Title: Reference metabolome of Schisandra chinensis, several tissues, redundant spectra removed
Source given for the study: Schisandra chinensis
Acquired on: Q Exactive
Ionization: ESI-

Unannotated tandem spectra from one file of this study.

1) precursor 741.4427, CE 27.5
strong (>30%): 209.1185 295.2279
medium (5-30%): 163.1132 195.1395 210.1215 227.1292 253.0932 277.2168
weak (<5%): 59.0136 61.9881 71.0138 83.0503 89.0243 101.0246 165.1281 169.1234 197.1186 235.0822 296.2324

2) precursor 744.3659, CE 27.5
strong (>30%): 61.9883

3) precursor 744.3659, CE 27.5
strong (>30%): 61.9883

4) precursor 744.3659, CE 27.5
strong (>30%): 61.9883

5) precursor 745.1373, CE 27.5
strong (>30%): 135.0454 179.0351 216.9912 391.0438
medium (5-30%): 134.0375 191.0563 204.9912 234.9922 248.9721 275.0241 353.0879 392.0473 745.1312
weak (<5%): 85.0296 93.0347 133.0296 136.0488 161.0245 173.0457 217.9933 347.0086 727.1229

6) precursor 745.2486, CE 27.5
strong (>30%): 59.0138 103.0150
medium (5-30%): 555.1880
weak (<5%): 481.1536 556.1884 659.2277 701.2455

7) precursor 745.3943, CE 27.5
strong (>30%): 61.9885 96.9604 265.1484
medium (5-30%): 75.9420 78.9595 79.0410 94.0641 94.9960 197.1189 296.1381 299.3578 697.7246

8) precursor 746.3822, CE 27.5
strong (>30%): 61.9883

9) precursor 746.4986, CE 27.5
strong (>30%): 66.0199 105.0272 157.0327 321.3387 497.5519 620.9519

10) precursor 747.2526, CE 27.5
strong (>30%): 59.0138 614.2015 747.2545
medium (5-30%): 69.0794 69.0837 116.9287 473.1819 512.1326 526.1506 601.1900 615.2041 646.1907 687.2341
weak (<5%): 61.9882 78.9589 212.1650 293.7545 415.8960 455.1729 460.7347 631.5776 632.1705

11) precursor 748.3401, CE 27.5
strong (>30%): 61.9883

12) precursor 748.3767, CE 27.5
strong (>30%): 209.1185
medium (5-30%): 61.9884 75.0087 210.1220 227.1289 253.0926
weak (<5%): 59.0137 71.0139 72.9929 83.0502 88.9882 124.0316 125.0244 137.0238 151.0400 163.1127 171.1029 188.9338 197.9372 289.0713 445.2060 637.3256

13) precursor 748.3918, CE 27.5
strong (>30%): 483.3119 543.3331
medium (5-30%): 59.0139 61.9883 484.3135 544.3365
weak (<5%): 99.0454 113.0247 251.1651 585.3406

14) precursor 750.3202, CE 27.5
strong (>30%): 61.9883
weak (<5%): 197.1183 209.1185

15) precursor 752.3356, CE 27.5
strong (>30%): 61.9884

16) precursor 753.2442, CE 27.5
strong (>30%): 96.9602
medium (5-30%): 78.9591
weak (<5%): 79.9574

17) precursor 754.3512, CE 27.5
strong (>30%): 61.9883

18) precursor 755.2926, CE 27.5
strong (>30%): 59.0138 533.2183
medium (5-30%): 355.1187 357.0978 534.2211
weak (<5%): 61.9884 96.9601 100.9084 147.0453 297.0757 325.0717 328.3333 340.0950 371.1526 427.3794 427.8045 465.3079 479.8723 503.1705 518.1907

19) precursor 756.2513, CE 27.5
strong (>30%): 61.9883

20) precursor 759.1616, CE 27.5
strong (>30%): 116.9287
medium (5-30%): 99.9260 117.9288
weak (<5%): 73.0294 117.0195 677.2015

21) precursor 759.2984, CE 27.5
strong (>30%): 59.0138 103.0150

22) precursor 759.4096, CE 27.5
strong (>30%): 209.1184 277.2174
medium (5-30%): 59.0139 70.9595 210.1217 227.1292 253.0931 278.2204 453.3397 759.4128
weak (<5%): 61.9882 71.0139 77.9938 99.0454 112.9295 183.8905 273.9627

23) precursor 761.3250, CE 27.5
strong (>30%): 88.9881
medium (5-30%): 60.9931
weak (<5%): 59.0137 61.9883 85.0046 89.0244 201.1128

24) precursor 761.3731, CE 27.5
strong (>30%): 68.9958 112.9858
weak (<5%): 61.9884

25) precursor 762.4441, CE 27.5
strong (>30%): 223.1341 277.2175
medium (5-30%): 61.9884 195.1398 205.1234 224.1371 253.0941 278.2206 459.2244
weak (<5%): 59.0139 71.0138 71.0963 101.0244 113.0245 167.1077 235.0823 281.2497 363.6568 441.2172 513.3072

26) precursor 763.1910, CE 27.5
strong (>30%): 78.9591 96.9697
medium (5-30%): 96.9604 665.2134
weak (<5%): 71.0139 259.0210 383.1174 763.1912

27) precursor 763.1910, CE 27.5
strong (>30%): 78.9591 96.9603 96.9698
medium (5-30%): 763.1908
weak (<5%): 79.9575 259.0224 665.2154

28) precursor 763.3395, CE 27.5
strong (>30%): 88.9881
medium (5-30%): 60.9931
weak (<5%): 89.0244 209.1184

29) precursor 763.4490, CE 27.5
strong (>30%): 209.1184 373.2597
medium (5-30%): 227.1291 374.2631
weak (<5%): 83.0503 163.1130 171.1029 191.0567 210.1212

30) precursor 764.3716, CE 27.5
strong (>30%): 61.9883
